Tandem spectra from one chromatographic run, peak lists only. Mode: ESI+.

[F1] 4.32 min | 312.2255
156.076 | 1.00
108.044 | 0.52
92.050 | 0.43
156.011 | 0.23
154.060 | 0.12
141.054 | 0.10
173.057 | 0.09
245.103 | 0.08
157.077 | 0.07
85.029 | 0.06
218.022 | 0.05
127.050 | 0.04
155.068 | 0.04
95.084 | 0.04
109.045 | 0.04
80.050 | 0.04
174.059 | 0.03
65.040 | 0.03
124.050 | 0.03
157.016 | 0.03
125.055 | 0.03
93.056 | 0.03
230.079 | 0.03
99.056 | 0.03
246.106 | 0.02
231.080 | 0.02
89.071 | 0.02
140.046 | 0.02

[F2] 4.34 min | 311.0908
156.076 | 1.00
92.049 | 0.64
108.044 | 0.60
156.011 | 0.23
141.053 | 0.15
154.061 | 0.13
173.059 | 0.12
157.078 | 0.08
125.058 | 0.07
85.029 | 0.06
218.026 | 0.05
80.050 | 0.05
127.050 | 0.05
93.053 | 0.05
230.077 | 0.04
155.068 | 0.04
65.039 | 0.04
245.104 | 0.03
110.059 | 0.03
126.065 | 0.03
99.056 | 0.03
109.046 | 0.02
124.048 | 0.02
145.064 | 0.02
157.016 | 0.02
82.029 | 0.02
140.042 | 0.02
142.055 | 0.02

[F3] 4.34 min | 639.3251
345.145 | 1.00
346.148 | 0.29
470.229 | 0.14
471.228 | 0.07
395.160 | 0.07
333.060 | 0.07
515.225 | 0.06
389.181 | 0.06
333.161 | 0.06
373.147 | 0.04
514.208 | 0.04
347.161 | 0.04
623.297 | 0.04
144.074 | 0.03

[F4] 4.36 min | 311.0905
156.076 | 1.00
108.044 | 0.77
92.049 | 0.45
156.011 | 0.24
154.060 | 0.16
173.058 | 0.14
141.052 | 0.11
245.104 | 0.10
127.049 | 0.10
85.027 | 0.07
157.077 | 0.07
230.082 | 0.06
110.057 | 0.06
65.039 | 0.05
155.066 | 0.05
93.051 | 0.05
124.051 | 0.04
229.069 | 0.04
125.060 | 0.04
109.048 | 0.04
218.025 | 0.04
120.056 | 0.04
126.066 | 0.03
82.027 | 0.03
109.099 | 0.03
131.059 | 0.03
81.046 | 0.02
172.054 | 0.02

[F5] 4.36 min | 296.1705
124.075 | 1.00
125.082 | 0.61
285.158 | 0.42
110.058 | 0.32
96.081 | 0.22
164.070 | 0.19
163.076 | 0.12
106.064 | 0.12
211.126 | 0.11
272.151 | 0.10
282.136 | 0.09
284.163 | 0.09
126.091 | 0.09
271.144 | 0.08
283.139 | 0.08
180.106 | 0.08
225.136 | 0.08
239.157 | 0.08
237.107 | 0.08
195.109 | 0.08
134.056 | 0.06

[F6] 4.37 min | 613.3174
365.148 | 1.00
366.154 | 0.33
490.235 | 0.15
325.153 | 0.12
202.087 | 0.10
321.173 | 0.08
343.164 | 0.07
491.231 | 0.07
489.224 | 0.06
405.112 | 0.06
313.150 | 0.05
180.096 | 0.05
281.142 | 0.05
283.118 | 0.05
491.171 | 0.05
446.241 | 0.05

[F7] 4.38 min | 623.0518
540.007 | 1.00
373.176 | 0.52
477.988 | 0.40
558.017 | 0.30
464.217 | 0.18
393.971 | 0.17
465.226 | 0.17
475.993 | 0.17
455.988 | 0.15
374.178 | 0.14
415.973 | 0.11
541.008 | 0.11
413.976 | 0.10
466.230 | 0.10
331.953 | 0.10
496.245 | 0.08
351.959 | 0.06
421.238 | 0.06
269.938 | 0.05
457.986 | 0.05
353.961 | 0.05
478.987 | 0.05

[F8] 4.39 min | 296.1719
124.075 | 1.00
125.083 | 0.74
285.157 | 0.48
110.059 | 0.24
225.144 | 0.19
211.122 | 0.17
180.100 | 0.14
283.143 | 0.14
136.075 | 0.12
271.146 | 0.12
106.066 | 0.10
164.070 | 0.10
81.059 | 0.09
96.081 | 0.09
284.144 | 0.08
126.090 | 0.08
238.110 | 0.07
272.143 | 0.07
287.168 | 0.06
282.133 | 0.06
224.137 | 0.06
197.105 | 0.06
270.143 | 0.05

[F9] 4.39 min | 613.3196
365.147 | 1.00
366.148 | 0.26
490.231 | 0.20
313.153 | 0.11
325.156 | 0.09
202.083 | 0.09
367.158 | 0.07
569.306 | 0.07
491.228 | 0.06
343.172 | 0.06
489.221 | 0.06
344.164 | 0.05
492.233 | 0.04
321.155 | 0.04
446.238 | 0.03
570.316 | 0.03
431.275 | 0.03
279.154 | 0.03
324.134 | 0.03
322.163 | 0.02
267.114 | 0.02
325.107 | 0.02
467.239 | 0.02
374.176 | 0.02
133.105 | 0.02
447.242 | 0.02
333.173 | 0.02
167.980 | 0.02

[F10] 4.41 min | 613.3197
365.148 | 1.00
366.150 | 0.28
490.232 | 0.25
343.165 | 0.12
313.155 | 0.10
325.150 | 0.09
321.157 | 0.08
202.083 | 0.08
367.160 | 0.07
491.231 | 0.06
489.220 | 0.05
446.236 | 0.03
506.198 | 0.03
399.124 | 0.03
569.309 | 0.03
323.170 | 0.03
591.313 | 0.02
326.156 | 0.02
322.172 | 0.02
344.175 | 0.02
314.153 | 0.02
447.249 | 0.02
368.164 | 0.01
190.082 | 0.01
279.150 | 0.01
123.080 | 0.01
570.316 | 0.01
146.057 | 0.01

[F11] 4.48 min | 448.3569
430.332 | 1.00
431.336 | 0.36
128.070 | 0.30
161.133 | 0.11
273.217 | 0.07
255.213 | 0.06
156.102 | 0.05
140.106 | 0.05
100.075 | 0.04
81.037 | 0.04
121.102 | 0.03
227.186 | 0.03
343.167 | 0.03
180.103 | 0.03
126.095 | 0.02
218.940 | 0.02
138.063 | 0.02

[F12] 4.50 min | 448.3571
430.330 | 1.00
431.338 | 0.33
128.069 | 0.20
273.220 | 0.06
81.033 | 0.05

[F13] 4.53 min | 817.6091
373.273 | 1.00
355.263 | 0.79
374.277 | 0.27
356.265 | 0.24
337.252 | 0.14
407.277 | 0.06
391.284 | 0.06
375.280 | 0.06
389.271 | 0.06
371.253 | 0.04
338.254 | 0.03
357.266 | 0.03
245.153 | 0.02
197.081 | 0.02
247.168 | 0.02
213.159 | 0.02
207.140 | 0.02
167.108 | 0.02
408.281 | 0.02
227.148 | 0.02
229.162 | 0.02
303.229 | 0.02
431.272 | 0.02
405.205 | 0.01
319.240 | 0.01
151.112 | 0.01
392.269 | 0.01
593.234 | 0.01

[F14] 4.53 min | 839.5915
431.275 | 1.00
429.261 | 0.24
432.279 | 0.24
430.267 | 0.06
433.287 | 0.05
373.274 | 0.01
769.518 | 0.01
356.265 | 0.01
472.298 | 0.01
429.171 | 0.01
717.366 | 0.01

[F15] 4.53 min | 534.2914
447.243 | 1.00
429.231 | 0.82
465.253 | 0.70
411.218 | 0.54
483.262 | 0.46
430.237 | 0.30
448.247 | 0.25
511.251 | 0.22
466.254 | 0.22
493.245 | 0.19
393.211 | 0.18
412.223 | 0.17
484.264 | 0.12
512.271 | 0.10
449.245 | 0.09
431.230 | 0.07
494.256 | 0.05
394.202 | 0.05
411.136 | 0.05
249.108 | 0.04
487.284 | 0.04
446.234 | 0.04
453.173 | 0.04
309.163 | 0.04

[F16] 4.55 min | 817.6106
373.274 | 1.00
355.262 | 0.62
337.255 | 0.26
356.269 | 0.20
374.279 | 0.20
247.175 | 0.10
407.284 | 0.07
389.265 | 0.06
375.096 | 0.05
319.246 | 0.05
391.286 | 0.05

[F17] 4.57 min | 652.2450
451.126 | 1.00
450.119 | 0.40
452.132 | 0.39
330.099 | 0.36
575.204 | 0.32
483.178 | 0.26
495.115 | 0.24
619.193 | 0.20
477.109 | 0.17
359.097 | 0.15
527.142 | 0.14
576.207 | 0.13
328.082 | 0.13
449.114 | 0.10
496.124 | 0.10
528.148 | 0.10
468.133 | 0.10
478.115 | 0.10
331.102 | 0.09
453.157 | 0.09
620.202 | 0.08
601.179 | 0.08
529.151 | 0.08
509.127 | 0.07
577.223 | 0.07
166.084 | 0.07
573.198 | 0.06
602.181 | 0.06

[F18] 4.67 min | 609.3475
180.102 | 1.00
303.173 | 0.90
181.106 | 0.17
304.175 | 0.12
164.070 | 0.08
351.169 | 0.08
484.255 | 0.08
246.106 | 0.06
606.320 | 0.06
315.139 | 0.05
221.128 | 0.05
221.073 | 0.05
453.261 | 0.05
182.080 | 0.05

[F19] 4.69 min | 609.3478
180.102 | 1.00
303.170 | 0.39
304.172 | 0.18
181.104 | 0.09
124.076 | 0.06
484.251 | 0.06
347.159 | 0.05
317.153 | 0.03
164.073 | 0.02
182.081 | 0.02
299.142 | 0.02
505.198 | 0.02
305.172 | 0.02
406.150 | 0.02
318.148 | 0.02
138.089 | 0.02
358.187 | 0.02
485.250 | 0.02
301.152 | 0.02
607.771 | 0.01
287.127 | 0.01

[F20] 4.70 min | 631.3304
329.147 | 1.00
330.150 | 0.23
202.084 | 0.17
325.151 | 0.16
345.142 | 0.11
204.063 | 0.07
564.955 | 0.06

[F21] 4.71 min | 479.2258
238.122 | 1.00
268.133 | 0.62
239.125 | 0.25
211.110 | 0.17
269.136 | 0.10
181.100 | 0.09
212.115 | 0.08
91.054 | 0.08
224.082 | 0.07
449.199 | 0.06
250.121 | 0.06
210.092 | 0.06
432.170 | 0.05
182.094 | 0.05
252.140 | 0.05
167.084 | 0.05
450.202 | 0.04
195.114 | 0.04
208.112 | 0.03
461.197 | 0.03
120.081 | 0.03
251.129 | 0.03
434.171 | 0.03
103.056 | 0.02
92.057 | 0.02
226.077 | 0.02
196.118 | 0.02
117.067 | 0.02

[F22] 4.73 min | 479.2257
238.123 | 1.00
268.133 | 0.43
239.126 | 0.20
211.112 | 0.19
210.092 | 0.13
182.097 | 0.10
224.083 | 0.08
269.137 | 0.07
91.054 | 0.04
117.070 | 0.04
432.172 | 0.04
449.198 | 0.04
250.124 | 0.04
181.101 | 0.04
226.083 | 0.03
212.115 | 0.03
451.201 | 0.03
222.100 | 0.03
240.126 | 0.02
167.083 | 0.02
252.138 | 0.02
103.054 | 0.02
195.118 | 0.02
206.075 | 0.02
193.098 | 0.02
433.169 | 0.02
132.044 | 0.02
225.084 | 0.01

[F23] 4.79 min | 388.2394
355.262 | 1.00
159.116 | 0.47
213.162 | 0.44
107.084 | 0.42
147.116 | 0.41
337.253 | 0.40
121.100 | 0.29
199.149 | 0.29
145.100 | 0.28
93.069 | 0.28
105.069 | 0.26
161.133 | 0.25
171.117 | 0.24
173.130 | 0.23
157.101 | 0.22
95.085 | 0.20
135.119 | 0.18
207.139 | 0.18
133.102 | 0.17
225.162 | 0.15
81.069 | 0.14
175.149 | 0.14
79.054 | 0.13
119.084 | 0.13
261.185 | 0.13
201.164 | 0.13
123.115 | 0.13
187.148 | 0.12

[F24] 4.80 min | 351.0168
213.163 | 1.00
107.083 | 0.73
201.165 | 0.73
193.121 | 0.65
133.101 | 0.58
145.097 | 0.55
247.174 | 0.55
173.134 | 0.54
349.191 | 0.51
157.102 | 0.45
119.084 | 0.45
241.192 | 0.43
261.186 | 0.43
147.117 | 0.42
109.101 | 0.41
135.118 | 0.40
199.149 | 0.40
159.118 | 0.38
171.117 | 0.37
161.130 | 0.33
245.154 | 0.32
149.098 | 0.32
223.147 | 0.32
211.143 | 0.31
225.165 | 0.31
349.165 | 0.31
164.072 | 0.30
167.113 | 0.30

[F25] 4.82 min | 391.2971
355.263 | 1.00
147.116 | 0.44
213.163 | 0.38
145.101 | 0.36
133.101 | 0.31
199.148 | 0.30
356.265 | 0.29
159.117 | 0.28
107.086 | 0.28
105.070 | 0.28
119.085 | 0.25
121.100 | 0.23
337.254 | 0.23
173.133 | 0.21
95.085 | 0.20
161.133 | 0.19
93.070 | 0.18
215.179 | 0.17
131.086 | 0.16
171.116 | 0.16
207.138 | 0.15
157.099 | 0.14
241.194 | 0.14
225.162 | 0.13
319.243 | 0.13
149.132 | 0.13
81.070 | 0.12
185.132 | 0.11

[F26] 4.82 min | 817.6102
355.263 | 1.00
373.273 | 0.57
356.266 | 0.28
374.277 | 0.15
391.284 | 0.09
337.252 | 0.05
375.278 | 0.03
357.272 | 0.02
247.168 | 0.02
241.195 | 0.01
313.215 | 0.01
392.287 | 0.01
319.242 | 0.01

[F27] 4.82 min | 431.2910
429.233 | 1.00
411.221 | 0.97
429.261 | 0.96
145.101 | 0.75
394.216 | 0.34
412.228 | 0.34
355.264 | 0.32
393.215 | 0.32
413.221 | 0.31
159.118 | 0.30
105.069 | 0.28
149.094 | 0.28
121.102 | 0.26

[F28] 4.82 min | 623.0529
540.007 | 1.00
477.987 | 0.33
558.017 | 0.31
475.992 | 0.20
393.969 | 0.18
455.991 | 0.16
415.971 | 0.12
541.008 | 0.09
413.978 | 0.08
331.950 | 0.07
351.962 | 0.06
289.942 | 0.05
457.982 | 0.05

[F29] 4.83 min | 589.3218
464.218 | 1.00
465.225 | 0.81
466.228 | 0.32
421.236 | 0.26
348.207 | 0.21
406.213 | 0.16
392.198 | 0.12
447.215 | 0.08
405.207 | 0.08
346.192 | 0.08
299.139 | 0.08
422.237 | 0.07
407.216 | 0.06
333.185 | 0.05
467.234 | 0.05
343.164 | 0.05
349.209 | 0.04
393.203 | 0.04
301.155 | 0.03
448.225 | 0.03
420.229 | 0.02
300.143 | 0.02
347.197 | 0.02
462.206 | 0.02
362.223 | 0.01
404.200 | 0.01
390.181 | 0.01
408.223 | 0.01

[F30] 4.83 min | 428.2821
355.263 | 1.00
356.266 | 0.34
373.275 | 0.14
337.252 | 0.12
413.265 | 0.09
411.228 | 0.07
123.039 | 0.06
145.101 | 0.06
241.199 | 0.06
227.174 | 0.06
247.169 | 0.06

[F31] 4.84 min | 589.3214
464.218 | 1.00
465.223 | 0.86
466.231 | 0.33
348.208 | 0.22
421.236 | 0.22
392.197 | 0.17
406.212 | 0.14
346.192 | 0.10
447.218 | 0.08
467.236 | 0.07
299.140 | 0.06
333.185 | 0.06
343.165 | 0.06
393.204 | 0.06
422.235 | 0.05
349.210 | 0.05
448.220 | 0.04
407.219 | 0.04
405.201 | 0.04
347.196 | 0.03
462.202 | 0.02
301.156 | 0.02
408.222 | 0.02
450.194 | 0.02
297.155 | 0.02
423.239 | 0.02
404.202 | 0.02
572.286 | 0.02

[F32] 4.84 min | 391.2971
355.262 | 1.00
107.085 | 0.36
145.101 | 0.35
213.163 | 0.30
147.117 | 0.28
356.265 | 0.22
173.132 | 0.21
159.115 | 0.20
133.103 | 0.20
161.131 | 0.18
119.085 | 0.16
95.086 | 0.16
207.135 | 0.15
105.070 | 0.15
337.251 | 0.15
93.070 | 0.14
121.101 | 0.14
319.242 | 0.13
157.102 | 0.13
185.135 | 0.12
81.070 | 0.12
189.126 | 0.12
259.168 | 0.11
254.204 | 0.11
143.085 | 0.11
137.096 | 0.10
241.198 | 0.10
199.146 | 0.10

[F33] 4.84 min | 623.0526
540.006 | 1.00
477.988 | 0.32
558.016 | 0.32
475.992 | 0.16
393.971 | 0.14
541.012 | 0.12
455.989 | 0.12
415.970 | 0.12
413.978 | 0.09
457.981 | 0.07
351.960 | 0.07
331.954 | 0.06
289.944 | 0.06

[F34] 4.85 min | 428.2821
355.267 | 1.00
356.264 | 0.29
337.256 | 0.18
123.039 | 0.15
105.068 | 0.13
296.159 | 0.13
119.083 | 0.11

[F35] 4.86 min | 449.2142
238.122 | 1.00
239.128 | 0.26
210.091 | 0.14
182.096 | 0.10
117.069 | 0.06
183.100 | 0.06
411.225 | 0.05
447.232 | 0.05
393.212 | 0.04
355.260 | 0.03
159.120 | 0.03
91.058 | 0.03
208.111 | 0.03
121.100 | 0.03
243.140 | 0.03
211.095 | 0.03
87.042 | 0.03
429.241 | 0.02

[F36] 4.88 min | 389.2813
353.246 | 1.00
335.237 | 0.58
105.069 | 0.58
211.147 | 0.57
107.086 | 0.52
159.117 | 0.50
109.101 | 0.47
119.086 | 0.45
133.101 | 0.45
229.158 | 0.41
157.102 | 0.41
95.086 | 0.40
145.098 | 0.40
135.117 | 0.39
355.262 | 0.39
173.132 | 0.38
93.070 | 0.37
371.259 | 0.36
197.133 | 0.36
227.143 | 0.35
187.146 | 0.34
223.148 | 0.31
225.166 | 0.31
135.082 | 0.31
213.162 | 0.30
121.101 | 0.30
131.085 | 0.27
161.131 | 0.26

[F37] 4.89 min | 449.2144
238.123 | 1.00
239.125 | 0.38
182.096 | 0.20
195.119 | 0.10
117.070 | 0.08
210.088 | 0.08
415.220 | 0.05
427.458 | 0.04

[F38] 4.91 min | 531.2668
406.165 | 1.00
166.086 | 0.40
407.169 | 0.31
241.084 | 0.26
465.257 | 0.15
240.100 | 0.13
285.089 | 0.07
481.255 | 0.07
447.243 | 0.06
239.070 | 0.05
204.938 | 0.05
301.147 | 0.05

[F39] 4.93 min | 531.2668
406.164 | 1.00
166.086 | 0.38
407.171 | 0.19
408.180 | 0.10
241.086 | 0.10
226.090 | 0.06
299.118 | 0.06
167.089 | 0.05
512.349 | 0.05
409.174 | 0.05
239.073 | 0.05
334.148 | 0.04
514.319 | 0.04
386.987 | 0.04
242.058 | 0.04
237.111 | 0.04
242.092 | 0.04
107.049 | 0.03
123.041 | 0.03
298.105 | 0.03
301.157 | 0.03

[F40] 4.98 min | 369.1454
145.028 | 1.00
177.054 | 0.81
117.033 | 0.32
149.059 | 0.14
178.059 | 0.08
146.032 | 0.08
137.061 | 0.05
89.037 | 0.05
118.037 | 0.05
134.035 | 0.04
253.087 | 0.03
285.112 | 0.03
136.052 | 0.02
150.065 | 0.02
119.048 | 0.02
58.961 | 0.02
161.055 | 0.01

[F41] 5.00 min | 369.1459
145.028 | 1.00
177.054 | 0.66
117.033 | 0.37
149.060 | 0.19
89.038 | 0.09
146.032 | 0.06
137.059 | 0.06
118.037 | 0.04
178.057 | 0.04
253.087 | 0.03
161.057 | 0.02
134.035 | 0.02
162.064 | 0.02
225.088 | 0.02
285.110 | 0.02
68.997 | 0.01
221.058 | 0.01
117.006 | 0.01
249.160 | 0.01

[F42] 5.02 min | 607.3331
166.086 | 1.00
148.075 | 0.27
291.171 | 0.25
273.159 | 0.17
180.103 | 0.16
303.167 | 0.09
167.089 | 0.09
482.229 | 0.08
149.079 | 0.07
299.135 | 0.07
305.147 | 0.06
357.142 | 0.06
301.154 | 0.06
181.105 | 0.05
274.166 | 0.05
292.164 | 0.04
150.089 | 0.03
304.174 | 0.03
287.139 | 0.03
480.210 | 0.02
358.150 | 0.02
268.149 | 0.02
465.212 | 0.02
303.126 | 0.02
341.139 | 0.02
168.096 | 0.02
451.737 | 0.02
123.042 | 0.02

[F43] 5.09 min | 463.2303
252.138 | 1.00
253.141 | 0.19
196.113 | 0.16
117.069 | 0.04
224.109 | 0.03
254.146 | 0.02
197.114 | 0.02
91.054 | 0.02
195.118 | 0.01

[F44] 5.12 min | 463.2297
252.138 | 1.00
253.141 | 0.18
196.112 | 0.18
117.069 | 0.03
197.116 | 0.03
224.106 | 0.03
91.054 | 0.02
195.117 | 0.01
254.145 | 0.01

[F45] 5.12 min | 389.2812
335.237 | 1.00
353.249 | 0.90
197.132 | 0.53
157.100 | 0.52
209.132 | 0.47
183.117 | 0.46
227.142 | 0.46
133.101 | 0.44
199.147 | 0.40
317.225 | 0.40
145.101 | 0.37
93.069 | 0.36
245.153 | 0.36
185.132 | 0.33
143.085 | 0.31
175.112 | 0.31
159.117 | 0.31
95.086 | 0.29
243.137 | 0.29
225.163 | 0.28
371.252 | 0.28
107.086 | 0.28
123.079 | 0.27
119.085 | 0.27
169.099 | 0.26
249.166 | 0.23
243.175 | 0.23
105.069 | 0.22

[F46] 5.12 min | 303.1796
243.150 | 1.00
215.118 | 0.34
214.108 | 0.25
227.117 | 0.19
244.153 | 0.19
228.126 | 0.16
124.075 | 0.14
166.087 | 0.14
215.154 | 0.11
148.072 | 0.11
187.123 | 0.11
186.117 | 0.11
174.092 | 0.11
106.064 | 0.10
213.100 | 0.10
121.088 | 0.09
226.115 | 0.08
229.131 | 0.08
120.080 | 0.07
180.104 | 0.07
216.154 | 0.07
259.111 | 0.07
242.141 | 0.06
138.094 | 0.06
123.042 | 0.06
200.133 | 0.06
201.137 | 0.06
112.076 | 0.05

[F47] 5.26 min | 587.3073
299.140 | 1.00
300.143 | 0.19
343.172 | 0.15
464.135 | 0.13
585.271 | 0.11
558.023 | 0.09
281.133 | 0.07
291.077 | 0.07
297.131 | 0.06
344.164 | 0.06
392.199 | 0.06
311.142 | 0.06
476.999 | 0.06
480.124 | 0.05
253.112 | 0.05

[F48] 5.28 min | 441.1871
252.138 | 1.00
196.113 | 0.31
253.142 | 0.15
117.071 | 0.07
123.041 | 0.07
197.116 | 0.03
209.082 | 0.03
201.164 | 0.03
225.113 | 0.03
91.053 | 0.03
179.105 | 0.03
141.090 | 0.03
224.102 | 0.02
115.053 | 0.02
169.088 | 0.02
438.216 | 0.02

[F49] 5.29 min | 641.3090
180.100 | 1.00
303.170 | 0.33
124.075 | 0.20
181.107 | 0.09
431.185 | 0.06
123.040 | 0.05
599.294 | 0.05
301.153 | 0.04
458.178 | 0.04
80.951 | 0.04
235.137 | 0.04
623.280 | 0.04
329.154 | 0.04
179.093 | 0.03

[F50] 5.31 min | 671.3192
180.102 | 1.00
303.171 | 0.42
181.105 | 0.15
124.076 | 0.11
304.173 | 0.10
125.077 | 0.02
301.157 | 0.02
177.055 | 0.01
395.167 | 0.01

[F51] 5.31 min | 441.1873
252.138 | 1.00
196.111 | 0.41
253.142 | 0.18
224.107 | 0.08
197.115 | 0.06
117.071 | 0.06
137.053 | 0.02
351.185 | 0.02
179.068 | 0.02

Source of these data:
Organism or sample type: Homo sapiens
Acquired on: maXis
Material: feces
Clinical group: ulcerative colitis
Project: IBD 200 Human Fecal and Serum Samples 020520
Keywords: human, fecal, IBD
